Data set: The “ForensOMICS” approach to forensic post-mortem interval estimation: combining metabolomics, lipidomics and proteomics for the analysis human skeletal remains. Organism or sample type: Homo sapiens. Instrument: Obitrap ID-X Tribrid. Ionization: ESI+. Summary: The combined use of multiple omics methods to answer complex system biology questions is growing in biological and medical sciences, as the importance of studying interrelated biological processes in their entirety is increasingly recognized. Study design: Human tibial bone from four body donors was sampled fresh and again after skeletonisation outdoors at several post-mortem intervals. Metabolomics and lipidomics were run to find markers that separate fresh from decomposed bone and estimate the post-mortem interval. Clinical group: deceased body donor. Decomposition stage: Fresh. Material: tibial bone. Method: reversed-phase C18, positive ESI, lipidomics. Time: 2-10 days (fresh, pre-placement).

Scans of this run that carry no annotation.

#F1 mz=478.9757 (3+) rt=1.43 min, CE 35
strong (>30%): 133.0857 173.4626
medium (5-30%): 155.3961 160.9067 162.3503 173.4532 177.1124 188.9302 295.7293 312.2994 337.7940 483.5208 545.5734 599.3262 776.6727 884.2394 1047.5288 1377.8440

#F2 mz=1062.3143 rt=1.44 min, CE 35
strong (>30%): 125.8651 127.9579 171.0763 184.1686 227.0869 227.8660 256.7770 285.2048 300.3376 350.0831 376.6700 426.2469 549.3425 891.7366 975.4728 1011.8197 1032.7897 1054.4930

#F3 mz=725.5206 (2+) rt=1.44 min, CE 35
strong (>30%): 133.0858 173.4601 177.1120
medium (5-30%): 161.1170 199.1251 207.6386 221.1386 265.1642 283.1749 341.3418 353.2188 385.3690 725.5217 784.4899 815.8613 828.5129 1168.8522 1256.9078

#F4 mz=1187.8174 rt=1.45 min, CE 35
strong (>30%): 127.0864 143.0812 158.0644 171.0767 705.9829 962.3286 1074.1932 1122.4000 1126.5006

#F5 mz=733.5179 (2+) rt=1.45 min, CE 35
strong (>30%): 133.0857 173.4616
medium (5-30%): 131.0703 134.0891 144.1570 177.1120 199.1245 221.1383 275.8355 346.0116 689.1577 707.0623 834.6281 877.6586 901.8618 1015.4747
weak (<5%): 139.0817 162.4261

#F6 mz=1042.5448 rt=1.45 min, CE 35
strong (>30%): 125.1566 169.1406 171.0760 172.9580 210.0068 214.7505 226.1189 542.8442 750.1298 753.6416 798.4375 852.3066 899.3300 941.8565

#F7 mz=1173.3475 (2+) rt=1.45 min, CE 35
strong (>30%): 173.4546 173.4637
medium (5-30%): 180.5927 189.1539 192.4828 226.6195 244.1425 263.2612 266.8489 306.6329 318.6768 331.4850 338.6557 1141.2296 1375.7190 1613.6683

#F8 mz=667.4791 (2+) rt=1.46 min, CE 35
strong (>30%): 133.0857 173.4590
medium (5-30%): 134.0891 167.5416 173.4668 177.1120 192.8565 199.1251 219.1412 236.7231 238.8935 470.8490 569.9349 669.4185 714.4473 774.7183 1156.2250 1221.5115

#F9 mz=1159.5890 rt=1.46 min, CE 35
strong (>30%): 171.0756 177.9901 181.0879 193.8275 230.8868 311.7064 311.7293 344.6910 353.6967 691.5623 835.2374 1053.0906 1073.5048 1159.5771
medium (5-30%): 122.0414

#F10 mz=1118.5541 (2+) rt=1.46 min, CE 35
strong (>30%): 173.4561 1118.5623
medium (5-30%): 171.0758 180.9917 233.1039 308.2790 410.5476 451.5565 602.4570 632.9227 691.5179 931.4340 1022.9529 1098.6151 1106.4976 1141.2499 1174.4330 1305.1301

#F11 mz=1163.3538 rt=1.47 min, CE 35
strong (>30%): 127.0865 134.9013 143.0814 155.0809 161.1306 171.0764 206.0026 209.7693 286.6895 533.5939 683.0043 887.8884 893.3294 1049.5464

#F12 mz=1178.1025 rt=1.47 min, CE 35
strong (>30%): 110.0262 124.9551 142.1691 143.0814 155.0814 171.0762 182.9173 208.1050 249.0347 338.6623 481.0528 571.3201 734.7001 941.7695 1139.7944

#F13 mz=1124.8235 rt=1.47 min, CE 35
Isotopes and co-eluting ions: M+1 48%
strong (>30%): 127.0864 133.0859 143.0809 155.0812 177.1118 182.1430 228.0824 276.1099 287.8628 335.9532 350.2973 381.9438 506.5564 752.2446 757.2769 890.9776 1108.8011 1118.9766

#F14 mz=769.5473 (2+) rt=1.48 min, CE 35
strong (>30%): 133.0858 173.4564 177.1120
medium (5-30%): 131.0701 161.1177 173.4659 199.1253 221.1383 265.1653 309.1905 341.3414 385.3678 769.5453 859.0568 1004.3610 1004.6252 1093.6744 1183.7781

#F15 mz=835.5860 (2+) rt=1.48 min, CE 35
strong (>30%): 173.4572
medium (5-30%): 173.4666 177.1118 215.2906 221.1385 236.8143 254.4127 265.4958 412.5872 576.0666 618.9342 931.6917 1049.6522 1082.9943 1125.6368 1201.5986 1476.6302 1615.6979

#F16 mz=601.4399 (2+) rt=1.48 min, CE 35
strong (>30%): 133.0858 173.4607 177.1120
medium (5-30%): 117.0909 134.0890 178.1159 199.1248 221.1384 221.6407 265.1644 283.1758 313.3116 417.2611 532.3453 538.2893 555.9384 965.7145 1015.1305

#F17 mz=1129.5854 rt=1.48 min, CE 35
strong (>30%): 113.8886 127.0863 133.9830 167.9740 171.0767 190.9102 206.8894 579.1082 588.9780

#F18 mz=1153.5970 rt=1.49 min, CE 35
strong (>30%): 107.9164 127.0866 169.1409 171.0766 239.2035 239.2183 242.1142 285.7724 391.7401 1079.0310 1130.6207 1147.9099

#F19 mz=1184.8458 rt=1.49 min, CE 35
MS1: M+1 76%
strong (>30%): 113.9607 133.0857 139.0867 155.0816 171.0761 177.1117 207.0105 259.0899 306.9469 469.9476 739.3670 884.5813 1049.9095 1062.5599

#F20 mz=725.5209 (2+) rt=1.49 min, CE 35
strong (>30%): 133.0857 173.4599 177.1121
medium (5-30%): 134.0893 175.0962 221.1384 283.1739 341.3415 385.3664 680.6609 717.5065 718.0114 747.0659 917.5735 1037.7722 1214.8682 1225.1334 1427.4297

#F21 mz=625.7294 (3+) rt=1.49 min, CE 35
strong (>30%): 173.4560 173.4657 177.1121 199.1254 221.1384 243.1517
medium (5-30%): 155.0988 207.6384 226.6048 229.6513 265.1648 309.1913 327.2008 427.1554 967.2667 997.6896 1637.4497 1808.6256

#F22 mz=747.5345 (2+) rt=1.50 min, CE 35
strong (>30%): 133.0857 173.4598 749.5384
medium (5-30%): 134.0891 177.1118 178.1151 221.1376 265.1646 309.1909 326.7990 341.3422 547.8237 683.9727 724.4481 731.5411 749.0408 749.3944 767.4561

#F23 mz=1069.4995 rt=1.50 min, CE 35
strong (>30%): 116.0702 116.1542 119.0141 127.0863 133.0855 139.0877 152.1493 155.0815 171.0763 181.8555 199.8639 238.1348 242.1491 539.5635 770.0435 1004.4951 1049.7946

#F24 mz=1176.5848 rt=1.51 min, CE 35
strong (>30%): 171.0762 1176.5831
medium (5-30%): 114.0551 120.0801 127.0865 129.1022 140.8669 141.0645 143.0816 169.1334 208.1096 226.1188 307.9102 332.3006 434.7764 783.1488 1100.5748

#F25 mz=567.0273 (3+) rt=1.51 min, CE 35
strong (>30%): 173.4568 177.1120 199.1251 221.1383 243.1510
medium (5-30%): 146.0939 173.4659 175.0965 239.1487 256.1642 265.1647 283.1754 327.2019 353.2173 371.2269 397.2433 679.4106 960.5924

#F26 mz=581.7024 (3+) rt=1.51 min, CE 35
strong (>30%): 173.4573 177.1120 199.1254 221.1384
medium (5-30%): 155.0991 221.6412 243.1513 249.7607 265.1646 283.1748 309.1909 353.2173 623.8370 653.7127 828.5032 829.3839 872.5461 879.1752

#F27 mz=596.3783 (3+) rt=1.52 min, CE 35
strong (>30%): 173.4604 177.1120 199.1254 221.1384 579.4827
medium (5-30%): 155.0991 229.6508 237.1716 265.1654 270.8413 283.1749 293.3401 327.2014 353.2183 828.5176 872.5458 916.5730 960.5972

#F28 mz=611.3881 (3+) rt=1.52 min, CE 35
strong (>30%): 173.4573 177.1120 199.1250 221.1384
medium (5-30%): 155.0989 173.4666 175.0962 207.6379 229.6519 243.1511 251.6646 265.1644 353.2172 401.5469 663.9171 767.4634 906.3414 916.5589

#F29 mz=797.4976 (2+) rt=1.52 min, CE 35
strong (>30%): 133.0857 173.4572 177.1119
medium (5-30%): 147.3561 147.3658 155.0814 155.0991 173.4662 175.0965 199.1251 221.1381 243.1512 797.4990 1180.7283 1181.3740 1268.7645 1312.8080 1400.8555

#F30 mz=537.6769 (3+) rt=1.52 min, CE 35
strong (>30%): 173.4569 177.1120 199.1251 221.1382
medium (5-30%): 155.0989 164.1040 173.4664 175.0965 221.6402 239.1486 243.1511 265.1641 283.1748 327.1997 353.2175 635.3878 679.4103 828.5171

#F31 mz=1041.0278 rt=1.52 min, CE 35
strong (>30%): 1041.0138
medium (5-30%): 127.0864 129.1024 143.0818 155.0815 171.0761 175.2132 194.7827 255.1547 266.2002 268.1299 452.0704 663.9783 676.9982 737.0406 902.9489 1031.9971 1032.5129

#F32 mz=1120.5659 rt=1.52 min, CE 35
strong (>30%): 1120.5537
medium (5-30%): 127.0862 129.1017 141.1020 155.0806 169.1335 171.0763 285.1558 413.2546 538.6622 1111.5365

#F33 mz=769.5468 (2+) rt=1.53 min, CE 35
strong (>30%): 133.0857 173.4617 177.1120
medium (5-30%): 131.0701 188.8120 221.1385 243.1521 252.6588 272.7464 341.3410 353.2168 355.7927 385.3689 680.5860 713.0555 761.5325 769.5457 1475.8500

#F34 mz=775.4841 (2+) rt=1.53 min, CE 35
strong (>30%): 133.0857 173.4543 173.4638 177.1120
medium (5-30%): 131.0701 134.0890 171.0761 179.7091 199.1252 202.7407 221.1382 270.9724 309.1906 398.8619 440.0580 473.8773 687.4522 767.4710

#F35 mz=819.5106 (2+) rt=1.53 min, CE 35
strong (>30%): 173.4551 173.4649 177.1120 199.1254 221.1382
medium (5-30%): 155.0813 155.0990 171.0764 175.0958 226.1181 290.8739 316.9508 485.7504 740.8904 768.4633 786.4470 792.3973 1098.7621

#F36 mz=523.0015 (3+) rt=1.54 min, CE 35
strong (>30%): 133.0857 173.4588 177.1120 221.1382
medium (5-30%): 131.0701 146.0933 155.0990 199.1252 239.1493 243.1518 251.6642 265.1648 283.1752 309.1912 327.2007 353.2166 397.2454 483.4764

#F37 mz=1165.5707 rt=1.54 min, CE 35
strong (>30%): 1165.5662
medium (5-30%): 128.1572 134.0163 143.0816 171.0764 264.8224 268.1288 285.1558 309.2317 309.9274 313.9334 442.8381 471.9186 612.8275 814.0482 927.9598 1102.9144 1143.5983

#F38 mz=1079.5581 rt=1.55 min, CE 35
strong (>30%): 1079.5446
medium (5-30%): 127.0867 129.1023 143.0812 155.0815 171.0758 240.1341 259.0637 325.1620 447.9480 521.9533 602.4722 711.3171 1022.0059 1031.8060 1047.0236 1047.5177 1070.5067

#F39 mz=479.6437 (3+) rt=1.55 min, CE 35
strong (>30%): 133.0858 173.4597 177.1121
medium (5-30%): 134.0889 147.3432 147.3535 147.3625 147.3734 155.0990 175.0965 199.1254 199.6272 207.6391 221.1382 283.1753 309.1919 873.5234 994.0989

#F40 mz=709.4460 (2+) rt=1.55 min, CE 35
strong (>30%): 133.0857 173.4571 177.1120
medium (5-30%): 129.1023 131.0703 173.4662 199.1253 219.1237 221.1386 221.6398 226.1189 265.1647 309.1908 353.2171 397.2443 418.6845 638.4882 856.5716

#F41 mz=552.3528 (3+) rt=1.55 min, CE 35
strong (>30%): 173.4599 177.1120 199.1251 221.1382 283.1751 535.4573
medium (5-30%): 155.0987 207.6383 221.6404 229.6517 243.1512 265.1645 309.1921 353.2173 723.4392 767.4612 784.4911 855.5147

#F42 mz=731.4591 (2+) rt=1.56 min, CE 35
strong (>30%): 133.0857 177.1121 221.1383
medium (5-30%): 129.1021 131.0703 134.0892 147.3584 173.4580 199.1253 199.6271 283.1754 309.1904 547.3323 731.4588 1004.6180 1137.7041 1225.7482 1269.7791

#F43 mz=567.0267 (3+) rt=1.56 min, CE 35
strong (>30%): 173.4570 177.1122
medium (5-30%): 169.1328 173.4663 178.4113 179.5771 192.9783 199.1250 221.1383 229.6520 251.6639 265.1650 283.1754 344.7152 350.6281 367.6216 811.4918 1116.3208

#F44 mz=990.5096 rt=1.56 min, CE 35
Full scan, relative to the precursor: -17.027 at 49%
strong (>30%): 990.4998
medium (5-30%): 100.8766 122.9231 127.0865 133.0861 137.0377 157.0685 171.0764 185.8164 218.9832 262.2851 341.0746 467.2105 650.7864

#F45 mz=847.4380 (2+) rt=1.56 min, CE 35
strong (>30%): 173.4609
medium (5-30%): 171.0766 173.0622 226.1179 226.1915 268.1287 281.8732 316.0026 396.1912 570.4871 829.5374 1294.2570 1564.3420

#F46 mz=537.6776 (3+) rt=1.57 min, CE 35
strong (>30%): 173.4619 177.1121 199.1252 221.1383 243.1516
medium (5-30%): 155.0992 162.2589 169.1333 171.7914 184.1117 205.8680 265.1650 283.1741 309.1909 397.2449 479.0782 525.2451 1499.1921

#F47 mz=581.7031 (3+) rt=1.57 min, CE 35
strong (>30%): 173.4585
medium (5-30%): 147.9621 155.0809 165.0320 168.1433 168.6704 172.7033 177.1119 182.7603 221.1382 262.4669 290.6564 334.9887 695.2449 1382.2936 1437.5332

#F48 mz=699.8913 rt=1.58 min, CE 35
strong (>30%): 89.0600 120.0812 127.0872 129.1029 161.8094 164.9034 171.0773 242.0620 335.6616

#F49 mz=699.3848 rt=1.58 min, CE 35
strong (>30%): 86.0604 86.0969 89.0600 127.0873 129.1030 143.0824 151.0870 155.0827 158.0161 169.1342 171.0773 236.0832 268.1298 315.6623 444.3913 464.7460 587.3323

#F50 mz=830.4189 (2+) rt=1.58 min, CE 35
strong (>30%): 173.4594 830.4306
medium (5-30%): 143.0812 155.0814 171.0764 213.6361 226.1183 242.1145 242.1499 254.1137 268.1284 313.1505 343.7319 474.2038 812.4058 813.4918 821.4354
weak (<5%): 169.1337

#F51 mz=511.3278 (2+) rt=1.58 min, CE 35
strong (>30%): 133.0857 173.4607 177.1120 221.1382
medium (5-30%): 124.0805 127.0864 147.3456 147.3561 147.3653 147.3765 155.0812 155.0994 171.0765 199.1251 226.1180 239.1482 327.2002 723.4350

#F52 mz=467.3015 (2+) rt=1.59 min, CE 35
strong (>30%): 133.0857 173.4568 177.1120
medium (5-30%): 124.0801 127.0863 155.0809 155.0989 169.1336 173.4660 199.1250 221.1384 283.1745 547.3328 635.3825 679.4128 696.4348 737.4418 740.4620

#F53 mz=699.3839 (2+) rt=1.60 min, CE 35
strong (>30%): 147.3589 173.4577
medium (5-30%): 127.0865 129.1022 133.0857 147.3291 147.3392 147.3489 147.3693 147.3783 246.7294 254.1134 272.2805 511.2510 798.7544 908.4523 1207.5127 1248.6478

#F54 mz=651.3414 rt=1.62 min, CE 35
strong (>30%): 86.0960 87.0439 89.0596 115.0866 127.0864 129.1020 133.0860 155.0815 169.1332 171.0760 183.1488 228.1338 278.0623 296.1603 339.2034 481.7322 601.0069 646.0002

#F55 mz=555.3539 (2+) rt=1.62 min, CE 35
strong (>30%): 133.0857 147.3559 155.0813 173.4553 173.4646 177.1123 226.1186
medium (5-30%): 127.0867 128.0706 129.1021 147.3664 221.1380 242.1494 254.1493 268.1287 296.1244 424.1827 537.2747

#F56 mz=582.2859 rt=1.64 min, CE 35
strong (>30%): 86.0600 86.0965 89.0597 100.8971 127.0865 128.0704 129.1022 133.0858 143.0817 143.1181 155.0815 169.0973 169.1335 226.1188 226.1548 271.1305 280.1288 439.7552

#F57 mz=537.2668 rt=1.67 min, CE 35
strong (>30%): 72.0806 73.0282 89.0595 127.0865 128.0706 129.1021 133.0858 155.0817 185.1287 212.1394 242.1496 268.1293 296.1244 339.2035 409.1732 409.2114 473.2121 473.2480

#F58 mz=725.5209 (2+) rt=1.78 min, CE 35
strong (>30%): 133.0858 147.3567 173.4611 177.1119
medium (5-30%): 147.3376 147.3463 147.3662 147.3763 147.3866 159.1016 221.1389 263.7563 353.2164 558.6074 631.6232 717.0103 725.5206 952.6722

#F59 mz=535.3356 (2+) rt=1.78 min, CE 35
strong (>30%): 105.0698 133.0859 173.4592 177.1125 948.5784
medium (5-30%): 121.0647 147.0807 221.1385 225.1275 269.1541 309.1916 406.2485 493.2644 635.3815 723.4348 740.4692 788.4645 949.5765

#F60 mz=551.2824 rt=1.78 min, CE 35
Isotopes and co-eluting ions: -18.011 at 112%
strong (>30%): 551.2830
weak (<5%): 86.0964 89.0594 90.0629 100.0867 103.0753 120.0810 127.0865 128.0707 129.1021 133.0855 169.1330 184.0730 190.0636 226.1552 242.1503 270.8898 280.1635

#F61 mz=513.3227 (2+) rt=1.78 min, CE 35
strong (>30%): 105.0697 121.0647 133.0858 177.1121
medium (5-30%): 147.0804 165.0908 173.4590 175.0965 199.1256 221.1383 225.1273 269.1531 327.2016 328.2050 496.3928 679.4113 904.5460 905.5491

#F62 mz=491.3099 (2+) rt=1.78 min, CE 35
strong (>30%): 105.0699 133.0860 860.5274
medium (5-30%): 121.0648 147.0807 147.3568 165.0913 173.4596 177.1124 221.1390 225.1278 269.1545 362.2249 449.2388 474.1490 591.3618 635.3881 843.4994

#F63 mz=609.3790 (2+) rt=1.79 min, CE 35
strong (>30%): 133.0858 173.4577 225.1274 609.3737 1096.6622
medium (5-30%): 121.0646 147.0474 147.0804 147.1014 173.4671 177.1121 269.1540 353.2166 373.2172 496.8044 592.3578 992.6017 1097.6671

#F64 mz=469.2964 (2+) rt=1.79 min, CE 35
strong (>30%): 105.0697 121.0647 133.0858
medium (5-30%): 129.1022 131.0852 147.0802 165.0912 173.4617 177.1120 221.1385 225.1277 269.1538 283.1750 284.1787 376.1966 452.3678 799.4677 816.4955

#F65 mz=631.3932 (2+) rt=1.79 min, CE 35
strong (>30%): 133.0858 173.4603 225.1273 1140.6863
medium (5-30%): 121.0646 131.0701 131.0855 147.0802 149.0959 177.1120 221.1385 227.2007 269.1532 373.2171 587.3204 1036.6229 1123.6713 1141.6923

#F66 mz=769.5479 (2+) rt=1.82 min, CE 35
strong (>30%): 133.0858 173.4562 177.1120
medium (5-30%): 173.4655 199.1253 221.1386 239.1486 243.1518 327.2013 341.3419 385.3679 578.2744 761.5352 769.5432 801.2570 865.6722 1036.7776 1060.6100

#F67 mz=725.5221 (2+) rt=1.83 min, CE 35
strong (>30%): 133.0857 173.4568 177.1120
medium (5-30%): 173.4660 199.1248 221.1383 243.1510 265.1640 283.1749 309.1910 341.3416 385.3686 717.0074 1049.6509 1080.7997 1168.8500 1212.8875 1257.9021

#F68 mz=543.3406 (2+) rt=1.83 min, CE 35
strong (>30%): 105.0697 964.5825
medium (5-30%): 121.0646 133.0858 147.0802 173.4607 177.1119 225.1271 947.5539 965.5869
weak (<5%): 106.0732 131.0857 221.1380 269.1536 373.2172 414.6816 419.7942 860.5173

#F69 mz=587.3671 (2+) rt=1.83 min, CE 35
strong (>30%): 133.0858 173.4546 173.4641 225.1271 1052.6356
medium (5-30%): 121.0647 131.0857 147.0803 177.1119 221.1384 257.0681 373.2176 467.2042 475.6337 626.4043 696.4338 948.5733 1053.6376

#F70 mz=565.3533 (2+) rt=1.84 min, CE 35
strong (>30%): 133.0857 173.4606 1008.6097
medium (5-30%): 106.0730 121.0644 131.0854 147.0803 149.0957 177.1120 225.1274 251.1429 269.1530 373.2156 430.9993 548.3345 904.5438 991.5837 1009.6142

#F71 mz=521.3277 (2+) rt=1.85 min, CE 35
strong (>30%): 105.0697
medium (5-30%): 121.0646 133.0857 147.0800 173.4613 177.1121 225.1274 269.1534 903.5299 920.5559 921.5559
weak (<5%): 103.0752 164.9207 223.1114 373.2158 504.3107 816.4932

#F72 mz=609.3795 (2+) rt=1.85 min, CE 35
strong (>30%): 133.0858 173.4637 177.1120 225.1272 227.2004 1096.6615
medium (5-30%): 121.0646 131.0854 147.0801 147.3531 147.3643 173.4543 221.1384 269.1535 373.2172 992.6022 1079.6324 1097.6600

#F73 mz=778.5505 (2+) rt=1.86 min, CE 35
strong (>30%): 133.0858 761.5246 778.5524
medium (5-30%): 147.3552 147.3649 147.3752 173.4604 177.1122 221.1384
weak (<5%): 147.3452 259.2264 283.1754 615.2848 717.5049 992.4257 1042.4175 1135.5164 1461.9187

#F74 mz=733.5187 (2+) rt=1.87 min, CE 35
strong (>30%): 133.0858 173.4596 177.1121 717.5001
medium (5-30%): 134.0892 215.1997 221.1382 221.6405 259.2267 265.1649 277.3779 324.2747 533.1002 591.3574 673.4736 1167.7291 1299.8676 1386.1664
